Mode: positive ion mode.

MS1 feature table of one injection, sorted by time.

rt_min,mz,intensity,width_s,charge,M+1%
5.84,277.236,1.6e4,3,1,16
5.84,361.272,5.2e3,7,1,29
5.84,315.192,5.0e3,3,1,17
5.84,322.295,4.5e3,2,1,21
5.85,282.907,3.8e3,2,-,-
5.85,304.300,1.3e4,3,1,22
5.85,258.278,6.8e3,3,1,17
5.86,343.245,5.1e4,3,1,14
5.86,321.264,2.4e4,3,-,-
5.86,282.903,4.1e3,3,-,-
5.86,511.158,1.3e4,3,1,25
5.86,527.131,9.7e3,3,1,22
5.88,256.299,4.7e3,3,-,-
5.88,478.290,1.2e4,3,1,24
5.89,355.210,6.0e3,3,1,19
5.90,302.305,1.2e4,3,1,18
5.90,330.300,9.6e3,3,1,20
5.91,279.647,2.8e4,3,2,29
5.91,542.321,2.1e4,3,1,21
5.91,568.336,1.1e4,2,1,31
5.91,502.293,9.1e3,3,1,24
5.91,415.353,2.0e4,3,1,20
5.91,604.294,7.5e3,3,1,28
5.91,321.623,4.5e3,3,2,39
5.92,544.339,2.7e4,3,1,24
5.93,291.646,6.5e3,2,2,32
5.93,291.196,4.0e3,3,-,-
5.93,185.114,4.3e3,66,-,-
5.93,282.907,4.1e3,9,-,-
5.94,81.520,1.6e4,108,-,-
5.94,440.275,4.5e3,3,1,23
5.95,118.121,1.6e4,59,1,7
5.95,217.104,3.6e3,3,-,-
5.95,110.008,9.8e3,118,-,-
5.95,442.353,9.7e3,4,1,24
5.96,579.292,4.6e3,3,1,31
5.96,635.250,3.8e3,3,1,29
5.96,504.305,1.4e4,4,1,21
5.96,566.275,6.6e3,3,1,32
5.96,261.137,5.2e3,3,-,-
5.97,526.291,4.9e4,3,1,22
5.97,503.187,4.9e3,3,1,24
5.97,548.274,4.0e3,3,1,31
5.97,603.292,2.0e4,3,-,-
5.97,659.248,1.1e4,3,1,27
5.97,330.129,6.0e3,3,2,36
5.98,643.279,9.7e3,5,1,31
5.98,361.271,4.9e3,4,1,29
5.99,303.648,2.4e4,3,2,34
5.99,652.287,4.9e3,3,1,36
5.99,590.320,2.1e4,3,1,26
5.99,516.241,1.2e4,3,1,24
5.99,258.623,1.1e4,3,-,-
5.99,337.272,7.8e3,4,1,26
5.99,460.280,6.3e3,2,-,-
5.99,540.239,3.6e3,2,-,-
6.00,502.293,6.1e4,3,1,20
6.00,398.325,2.3e4,4,1,20
6.00,500.272,1.5e4,3,1,22
6.00,473.197,1.4e4,3,1,20
6.00,479.185,6.3e3,3,-,-
6.00,524.275,5.8e3,3,-,-
6.00,497.197,4.3e3,3,1,25
6.00,455.186,4.1e3,4,1,21
6.01,508.340,3.7e3,4,1,29
6.01,298.045,2.4e4,2,-,-
6.01,318.878,9.4e3,1,-,-
6.01,231.910,6.9e3,4,-,-
6.01,331.112,6.4e3,1,-,-
6.01,151.035,5.3e3,24,-,-
6.01,319.196,5.3e3,3,-,-
6.02,288.635,5.5e3,3,-,-
6.02,518.289,4.2e3,2,2,74
6.02,566.320,4.6e4,3,1,25
6.02,520.752,4.5e4,2,1,10
6.02,291.646,3.2e4,3,2,31
6.02,539.312,3.1e4,2,2,51
6.02,558.293,2.6e4,2,1,23
6.02,271.660,2.3e4,3,2,44
6.02,459.355,2.0e4,3,-,-
6.02,621.282,2.0e4,3,1,22
6.02,483.247,2.0e4,3,1,21
6.02,542.558,1.9e4,2,-,-
6.02,520.873,1.7e4,2,-,-
6.02,627.294,1.4e4,3,-,-
6.02,313.634,1.1e4,3,2,38
6.02,628.294,1.0e4,3,1,27
6.02,588.314,9.9e3,3,1,33
6.02,551.310,9.3e3,2,2,54
6.02,330.118,8.1e3,3,-,-
6.02,330.615,5.7e3,3,-,-
6.02,550.300,5.7e3,3,2,54
6.02,626.273,4.3e3,3,-,-
6.02,582.297,4.2e3,3,-,-
6.02,281.642,4.2e3,3,2,30
6.02,531.323,4.1e3,2,2,79
6.02,333.622,3.9e3,3,2,34
6.02,610.307,3.8e3,3,1,48
6.02,283.657,3.7e3,3,-,-
6.03,321.624,2.8e4,3,2,33
6.03,457.401,1.6e4,3,1,26
6.03,619.256,3.9e3,3,1,34
6.03,319.192,3.7e3,4,-,-
6.03,327.077,3.9e3,3,-,-
6.04,436.282,5.7e3,4,-,-
6.06,313.233,4.4e3,9,-,-
6.06,185.114,4.2e3,16,-,-
6.09,282.903,4.2e3,10,-,-
6.09,214.090,3.6e4,121,-,-
6.09,239.966,8.5e3,20,-,-
6.11,466.293,1.1e4,3,1,21
6.11,366.348,8.2e3,2,1,22
6.11,115.962,4.0e3,58,-,-
6.11,282.907,4.0e3,7,-,-
6.11,217.107,3.7e3,3,-,-
6.12,424.283,1.8e4,2,1,21
6.12,330.335,1.2e4,3,1,21
6.12,235.169,8.2e3,3,-,-
6.12,426.355,7.4e3,3,1,31
6.13,508.341,6.0e4,3,1,21
6.13,448.340,2.3e4,3,1,24
6.13,273.646,1.0e4,3,2,27
6.13,386.328,5.7e3,3,1,31
6.13,528.307,7.8e3,3,1,23
6.13,530.320,7.0e3,4,1,23
6.14,492.239,6.1e3,3,-,-
6.15,424.342,5.8e4,3,1,22
6.15,454.291,5.2e4,3,1,17
6.15,313.272,3.6e4,3,1,18
6.15,476.270,9.1e3,3,1,24
6.15,570.353,3.5e4,3,1,26
6.15,246.623,7.7e3,3,2,25
6.15,370.356,4.4e3,35,-,-
6.16,304.655,7.5e3,3,2,37
6.16,546.354,4.5e3,3,1,28
6.16,332.333,3.7e3,3,1,29
6.16,592.339,5.6e3,3,1,31
6.17,462.298,1.5e4,3,1,21
6.17,279.229,6.5e3,3,-,-
6.17,184.072,2.5e4,3,-,-
6.17,309.624,2.4e4,3,2,31
6.17,534.294,1.9e4,2,1,20
6.17,515.312,1.7e4,2,2,55
6.17,496.740,1.7e4,2,-,-
6.17,597.282,1.7e4,3,1,27
6.17,603.297,1.5e4,2,-,-
6.17,478.328,1.2e4,3,1,22
6.17,276.650,1.2e4,4,2,28
6.17,240.099,1.1e4,3,1,10
6.17,459.247,9.1e3,2,1,23
6.17,301.635,8.7e3,3,2,36
6.17,336.220,8.4e3,3,-,-
6.17,518.553,8.2e3,2,-,-
6.17,564.312,8.1e3,3,1,34
6.17,586.307,4.9e3,3,1,36
6.17,502.347,3.9e3,3,1,30
6.18,276.654,1.3e4,4,2,25
6.18,286.310,9.3e3,4,1,19
6.18,268.660,8.2e3,3,-,-
6.18,280.170,5.4e3,3,2,49
6.18,268.301,4.9e3,3,-,-
6.18,318.625,4.2e3,3,2,36
6.20,340.321,5.5e3,5,1,20
6.22,217.101,3.9e3,8,-,-
6.23,184.002,8.0e3,4,-,-
6.23,61.007,5.3e3,108,-,-
6.23,184.985,4.2e3,43,-,-
6.23,282.903,4.1e3,8,-,-
6.24,124.086,2.7e4,59,-,-
6.24,118.121,1.9e4,15,-,-
6.24,504.307,7.3e3,3,1,28
6.25,796.542,8.4e3,2,1,42
6.25,231.907,4.1e3,6,-,-
6.25,332.329,1.1e4,3,1,24
6.25,796.536,9.4e3,3,1,38
6.26,292.654,1.1e4,3,2,33
6.26,99.512,4.0e3,61,-,-
6.26,546.357,6.3e4,3,1,25
6.26,757.469,7.9e3,4,-,-
6.27,752.515,5.6e4,3,1,33
6.27,297.261,4.9e3,2,-,-
6.27,336.309,1.5e4,2,1,18
6.27,555.292,1.1e4,3,1,22
6.27,611.250,1.0e4,3,1,22
6.27,313.554,5.8e3,1,-,-
6.27,306.128,4.7e3,3,2,30
6.27,331.179,4.1e3,2,-,-
6.27,401.287,3.7e3,4,-,-
6.28,291.254,5.9e4,2,1,14
6.28,538.244,1.7e4,2,1,29
6.28,255.628,1.5e4,3,2,23
6.28,568.336,1.4e4,2,1,24
6.28,151.096,1.4e4,2,-,-
6.28,329.209,1.3e4,3,1,15
6.28,595.282,7.9e3,2,1,29
6.28,375.206,6.6e3,4,1,20
6.28,510.215,6.5e3,2,1,30
6.28,288.600,6.2e3,2,-,-
6.28,560.224,5.9e3,2,-,-
6.28,537.283,4.9e3,3,-,-
6.28,380.336,4.5e3,2,-,-
6.28,561.145,4.0e3,2,-,-
6.28,622.199,3.9e3,2,1,41
6.28,165.103,3.6e3,2,-,-
6.28,454.509,6.3e4,2,1,4
6.28,335.278,5.2e4,3,-,-
6.28,449.198,4.0e4,3,1,15
6.28,473.269,1.9e4,2,2,45
6.28,454.678,1.6e4,2,-,-
6.28,490.223,1.1e4,3,1,20
6.28,945.523,9.2e3,2,1,37
6.28,282.277,8.9e3,3,-,-
6.28,472.214,6.7e3,3,-,-
6.28,398.326,5.3e3,3,1,23
6.28,365.133,5.0e3,3,-,-
6.28,492.740,3.6e3,2,-,-
6.29,713.441,2.4e4,3,1,32
6.29,282.281,7.8e3,3,-,-
6.29,259.147,6.4e3,1,-,-
6.29,513.263,1.5e4,2,2,43
6.29,647.435,6.2e3,4,1,32
6.29,505.273,6.0e3,2,2,46
6.29,553.792,3.7e3,3,2,61
6.30,669.418,4.5e4,3,1,29
6.30,987.570,3.6e4,2,1,40
6.30,486.298,1.4e4,2,2,58
6.30,752.942,6.4e3,3,1,46
6.30,993.121,6.1e3,2,1,42
6.30,971.595,5.9e3,2,1,53
6.30,472.767,5.8e3,2,-,-
6.30,685.395,4.3e3,3,-,-
6.30,463.761,3.9e3,2,2,51
6.30,760.928,3.7e3,2,2,73
6.30,474.747,3.6e3,3,-,-
6.31,991.989,2.5e4,2,-,-
6.31,259.658,1.5e4,3,2,41
6.31,582.299,8.4e3,2,-,-
6.31,374.187,8.2e3,4,2,36
6.31,482.736,8.2e3,3,2,48
6.31,351.200,8.1e3,3,3,65
6.31,773.967,6.2e3,3,2,68
6.31,926.515,5.1e3,3,1,39
6.31,291.617,4.7e3,3,2,24
6.31,268.318,4.4e3,3,-,-
6.31,806.468,3.9e3,3,-,-
6.31,517.809,3.7e3,3,-,-
6.32,498.109,5.4e4,2,-,-
6.32,496.969,5.2e4,3,-,-
6.32,515.545,3.9e4,2,-,-
6.32,524.298,3.6e4,3,2,35
6.32,754.988,3.2e4,3,2,90
6.32,184.072,3.2e4,4,1,6
6.32,280.170,2.9e4,3,2,45
6.32,356.527,2.8e4,3,3,58
6.32,267.943,2.3e4,3,-,-
6.32,289.177,1.6e4,4,2,41
6.32,500.679,1.6e4,2,-,-
6.32,269.643,1.6e4,3,-,-
6.32,502.106,1.5e4,2,-,-
6.32,500.850,1.5e4,3,-,-
6.32,525.299,1.5e4,3,2,44
6.32,522.794,1.4e4,3,-,-
6.32,997.677,1.4e4,3,1,40
6.32,517.311,1.2e4,3,-,-
6.32,499.530,1.2e4,2,-,-
6.32,177.957,1.2e4,4,-,-
6.32,598.277,1.1e4,5,1,19
6.32,269.160,1.1e4,2,-,-
6.32,534.789,1.1e4,3,1,33
6.32,595.259,1.0e4,3,1,27
6.32,297.148,9.6e3,4,-,-
6.32,342.335,9.5e3,3,1,23
6.32,557.289,8.7e3,3,-,-
6.32,503.350,8.7e3,3,-,-
6.32,771.965,8.7e3,2,2,85
6.32,543.274,7.4e3,3,2,54
6.32,796.975,6.7e3,3,-,-
6.32,521.636,6.4e3,3,3,72
6.32,763.263,4.7e3,2,2,82
6.32,516.048,4.3e3,2,-,-
6.32,159.945,3.6e3,4,-,-
6.32,526.300,6.1e4,3,2,48
6.32,625.391,5.7e4,3,1,26
6.32,765.979,3.6e4,3,2,89
6.32,564.315,2.7e4,4,1,29
6.32,502.003,1.5e4,3,-,-
6.32,797.476,1.4e4,3,2,78
6.32,557.796,1.4e4,4,2,46
6.32,805.465,1.1e4,3,2,80
6.32,565.782,1.0e4,4,2,51
6.32,602.273,1.0e4,5,-,-
6.32,258.643,9.9e3,3,-,-
6.32,788.984,8.5e3,3,2,98
6.32,796.969,7.5e3,3,-,-
6.32,564.770,6.3e3,3,-,-
6.32,485.776,6.2e3,3,-,-
6.32,641.368,5.6e3,4,1,28
6.32,298.144,4.6e3,3,2,37
6.32,326.110,4.5e3,4,2,35
6.32,336.219,4.3e3,3,-,-
6.32,148.532,3.8e3,4,-,-
6.33,480.310,6.4e4,3,1,21
6.33,339.289,4.0e4,3,1,19
6.33,518.732,3.6e4,4,-,-
6.33,318.613,8.0e3,5,-,-
6.33,475.217,7.2e3,4,-,-
6.33,603.409,6.6e3,4,-,-
6.33,597.282,4.0e4,4,-,-
6.33,301.633,1.7e4,5,2,40
6.33,277.665,7.2e3,4,-,-
6.33,450.357,6.0e3,2,1,31
6.34,309.624,5.0e4,5,2,28
6.34,502.347,1.6e4,4,-,-
6.34,775.984,8.8e3,2,2,88
6.34,318.117,6.7e3,5,-,-
6.34,665.258,4.6e3,5,1,34
6.34,570.265,3.8e3,4,-,-
6.34,528.321,3.1e4,2,2,44
6.34,559.383,1.2e4,3,-,-
6.34,586.305,9.8e3,5,1,24
6.34,240.102,5.7e3,3,-,-
6.34,664.244,4.5e3,5,-,-
6.34,619.265,4.0e3,5,-,-
6.35,603.298,2.3e4,3,1,18
6.35,366.336,1.6e4,3,1,22
6.35,522.589,1.4e4,2,-,-
6.35,576.655,7.1e3,3,-,-
6.35,618.248,4.5e3,5,-,-
6.35,280.657,5.1e4,3,2,26
6.35,606.307,1.3e4,3,1,27
6.35,337.272,4.4e3,5,1,26
6.36,532.618,1.1e4,2,-,-
6.36,365.134,9.1e3,5,1,23
6.36,272.666,5.8e3,3,2,45
6.36,553.312,8.3e3,3,1,25
6.36,516.382,7.2e3,3,-,-
6.36,322.630,5.9e3,4,2,35
6.36,560.408,5.2e3,3,1,28
6.37,471.330,2.7e4,3,-,-
6.37,399.250,1.6e4,3,-,-
6.37,509.286,7.8e3,3,1,27
6.37,488.583,6.0e3,2,-,-
6.37,421.233,4.3e4,3,1,15
6.38,402.356,4.4e4,3,1,18
6.38,427.306,3.6e4,3,-,-
6.38,472.358,1.1e4,3,-,-
6.38,465.259,6.7e3,4,1,26
6.38,437.198,4.7e3,5,-,-
6.38,315.180,4.3e3,4,-,-
6.38,139.017,3.9e3,7,-,-
6.38,383.278,2.4e4,4,1,21
6.38,97.991,2.3e4,8,-,-
6.38,428.328,9.3e3,2,-,-
6.38,271.154,8.5e3,2,1,21
6.38,377.209,3.6e3,4,1,21
6.39,317.208,1.6e4,3,1,18
6.39,142.976,1.5e4,7,-,-
6.39,255.942,1.0e4,3,-,-
6.39,405.462,5.8e3,1,-,-
6.39,356.279,5.4e3,4,-,-
6.39,232.927,5.0e3,6,-,-
6.39,282.903,3.6e3,4,-,-
6.39,214.918,3.3e4,6,-,-
6.39,84.959,1.8e4,7,-,-
6.39,167.011,9.6e3,7,-,-
6.40,332.331,4.7e4,3,1,21
6.40,143.995,1.5e4,7,-,-
6.40,110.008,8.0e3,7,-,-
6.40,123.040,7.7e3,8,-,-
6.40,184.002,6.6e3,4,-,-
6.40,435.308,5.6e3,4,2,58
6.40,400.546,2.6e4,3,1,5
6.40,118.121,1.6e4,4,-,-
6.40,255.945,1.1e4,3,-,-
6.40,327.251,5.4e3,5,1,17
6.40,198.940,4.6e3,6,-,-
6.41,128.019,7.3e3,7,-,-
6.41,272.933,5.4e3,6,-,-
6.41,370.352,4.1e3,12,-,-
6.41,158.961,4.1e3,8,-,-
6.42,408.292,1.8e4,3,1,27
6.42,81.521,1.5e4,63,-,-
6.42,430.276,8.9e3,3,1,29
6.42,134.117,5.2e3,7,-,-
6.43,422.324,1.0e4,3,1,24
6.43,316.231,3.9e3,3,-,-
6.44,581.253,4.4e3,2,1,26
6.44,587.163,3.8e3,3,-,-
6.44,498.230,1.5e4,3,-,-
6.44,536.228,9.6e3,3,1,28
6.44,301.607,8.4e3,3,2,26
6.44,725.556,7.3e3,3,1,39
6.44,278.607,6.5e3,2,-,-
6.44,586.241,6.0e3,2,-,-
6.44,564.260,4.0e3,3,1,55
6.45,480.705,3.4e4,2,-,-
6.45,459.246,1.6e4,3,-,-
6.45,251.642,1.3e4,2,2,43
6.45,480.817,1.1e4,2,-,-
6.45,308.296,9.9e3,3,1,23
